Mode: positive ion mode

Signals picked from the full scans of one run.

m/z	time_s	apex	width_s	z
712.283	812	4.7e1	9	-
699.423	812	4.6e1	3	-
245.874	812	4.3e1	10	-
742.322	812	4.3e1	7	-
795.349	813	1.7e2	11	1
724.441	813	1.5e2	11	1
281.062	813	1.3e2	19	-
817.414	813	1.2e2	15	2
721.867	813	1.1e2	12	-
705.268	813	1.1e2	37	-
138.978	813	8.8e1	8	-
788.336	813	8.6e1	7	-
676.404	813	7.7e1	11	-
785.308	813	6.7e1	10	-
829.466	813	5.3e1	6	-
733.380	813	5.2e1	5	-
186.978	813	4.5e1	41	-
738.470	813	1.3e2	18	1
721.861	813	1.1e2	9	1
816.403	813	9.4e1	8	2
750.325	813	6.3e1	5	-
383.251	813	5.9e1	8	-
281.169	813	5.9e1	19	-
632.393	813	4.6e1	6	-
686.272	813	4.1e1	15	-
710.437	814	1.8e2	20	1
606.245	814	9.0e1	18	-
895.260	814	8.8e1	19	1
487.302	814	7.2e1	5	-
685.269	814	4.8e1	8	-
675.400	814	1.8e2	19	-
789.320	814	5.6e1	6	-
794.903	814	4.7e1	10	1
749.333	815	1.2e2	20	-
705.283	815	1.0e2	6	-
877.452	815	8.1e1	10	1
376.659	815	7.9e1	20	-
793.457	815	7.7e1	11	-
722.870	815	6.5e1	5	-
646.425	815	6.1e1	5	-
703.264	815	4.5e1	6	-
761.470	815	4.4e1	8	-
598.392	815	4.3e1	4	-
616.403	815	1.3e2	19	-
794.431	815	9.4e1	13	-
845.496	815	6.7e1	6	-
651.407	815	5.7e1	10	-
582.404	815	4.2e1	5	-
801.471	816	6.6e1	17	-
870.537	816	6.6e1	19	1
699.410	816	6.0e1	5	-
573.386	816	5.2e1	13	-
769.476	816	5.1e1	9	-
441.200	816	4.2e1	8	-
884.550	816	9.3e1	13	-
631.375	816	7.9e1	7	-
732.365	816	7.6e1	13	-
646.431	816	7.5e1	8	-
718.400	816	5.0e1	8	-
631.388	817	7.8e1	8	-
487.308	817	6.2e1	5	-
140.993	817	6.2e1	12	-
618.408	817	5.8e1	9	-
561.392	817	5.5e1	12	-
757.452	817	4.2e1	7	-
889.445	817	4.2e1	7	-
609.267	817	9.0e1	9	-
787.478	817	7.0e1	5	-
847.464	817	5.8e1	6	-
632.402	817	4.6e1	6	-
890.450	817	4.2e1	12	-
243.880	818	9.6e1	22	-
470.280	818	7.0e1	4	-
443.215	818	5.7e1	7	-
818.413	818	5.0e1	8	-
846.495	818	4.6e1	7	-
885.548	818	4.6e1	3	-
858.520	818	7.4e1	9	-
799.317	818	5.1e1	5	-
796.520	818	4.1e1	8	-
407.234	818	4.1e1	9	-
816.399	819	8.2e1	9	-
177.049	819	6.4e1	11	-
870.553	819	6.3e1	4	-
699.424	819	4.7e1	6	-
669.268	819	4.3e1	8	-
645.427	819	1.5e2	25	-
703.433	819	7.2e1	5	-
793.468	819	7.1e1	12	-
618.415	819	6.4e1	5	-
785.324	819	6.0e1	4	-
802.467	819	5.1e1	7	-
831.474	819	4.6e1	5	-
623.412	819	4.4e1	8	-
857.526	820	1.5e2	14	-
787.304	820	5.8e1	4	-
543.366	820	7.8e1	12	-
703.421	820	6.0e1	6	-
865.469	820	5.5e1	8	-
794.917	820	5.3e1	4	-
885.562	820	4.6e1	4	-
742.469	820	4.3e1	5	-
905.475	821	1.2e2	20	1
623.271	821	7.1e1	19	-
676.411	821	6.6e1	7	-
796.338	821	6.4e1	4	-
632.388	821	5.6e1	11	-
609.258	822	6.9e1	3	-
598.410	822	5.2e1	6	-
743.339	822	4.2e1	9	-
859.464	822	4.8e1	8	-
847.468	822	4.4e1	3	-
753.268	823	4.8e1	3	-
283.056	823	4.7e1	9	-
724.449	823	1.2e2	10	-
654.262	824	7.3e1	23	-
621.264	824	8.2e1	5	1
533.358	824	6.0e1	3	-
470.280	825	8.1e1	5	-
487.307	825	6.7e1	4	-
688.269	825	5.3e1	8	-
793.463	826	7.8e1	6	-
703.278	826	6.8e1	14	-
705.279	826	6.0e1	9	-
742.329	826	4.5e1	5	-
797.340	826	7.5e1	6	-
676.402	826	7.3e1	5	-
794.466	826	6.8e1	7	-
139.987	826	5.1e1	11	-
307.220	826	5.0e1	13	-
721.363	827	1.4e2	15	2
515.352	827	1.2e2	9	-
637.262	827	6.1e1	9	-
699.416	827	5.6e1	10	-
688.285	827	5.4e1	4	-
674.274	827	5.3e1	3	-
447.263	827	4.8e1	7	-
722.360	827	9.9e1	14	2
725.448	827	7.1e1	4	-
844.465	827	5.9e1	5	-
787.303	827	5.6e1	4	-
407.242	827	4.3e1	8	-
608.256	828	1.4e2	4	-
470.272	828	9.9e1	4	-
788.332	828	7.5e1	8	-
711.434	828	7.2e1	5	-
739.464	828	6.5e1	10	1
733.372	828	4.4e1	7	-
640.273	828	1.4e2	15	-
795.344	828	1.2e2	10	1
533.359	828	5.9e1	9	-
845.480	828	5.7e1	4	-
654.257	828	5.4e1	8	-
847.478	828	5.3e1	8	-
862.477	828	5.0e1	5	-
707.297	828	4.4e1	5	-
695.408	828	4.3e1	4	-
788.487	828	4.1e1	3	-
618.418	829	1.4e2	5	-
753.272	829	7.9e1	4	-
771.484	829	5.1e1	11	-
177.051	829	7.4e1	20	-
641.431	829	7.3e1	21	-
843.478	829	7.1e1	5	-
780.538	829	6.6e1	4	-
752.488	829	4.9e1	5	-
501.353	829	4.7e1	7	-
634.410	830	1.5e2	7	1
674.287	830	5.4e1	7	-
669.256	830	4.4e1	4	-
672.413	830	6.0e1	7	-
111.518	830	5.6e1	10	-
383.251	831	1.0e2	4	-
650.401	832	5.2e1	3	-
243.881	832	9.4e1	15	-
140.991	832	7.5e1	6	-
653.259	832	4.7e1	5	-
335.148	832	4.1e1	6	-
497.302	833	7.6e1	7	-
760.434	833	9.2e1	4	-
637.255	833	5.2e1	5	-
383.248	834	1.0e2	17	-
605.354	834	9.4e1	8	-
397.175	834	7.1e1	15	-
775.408	834	6.5e1	10	-
760.427	835	9.7e1	11	-
392.267	835	4.5e1	9	-
418.199	835	9.0e1	3	-
558.374	835	6.8e1	10	-
665.393	835	6.1e1	11	-
418.694	835	5.3e1	4	-
650.398	835	4.7e1	6	-
688.282	835	4.5e1	9	-
755.468	836	6.2e1	13	-
789.489	836	5.1e1	2	-
824.526	836	5.0e1	3	-
674.278	836	5.0e1	18	-
719.425	836	4.9e1	8	-
670.285	836	1.3e2	15	-
575.388	836	1.2e2	14	1
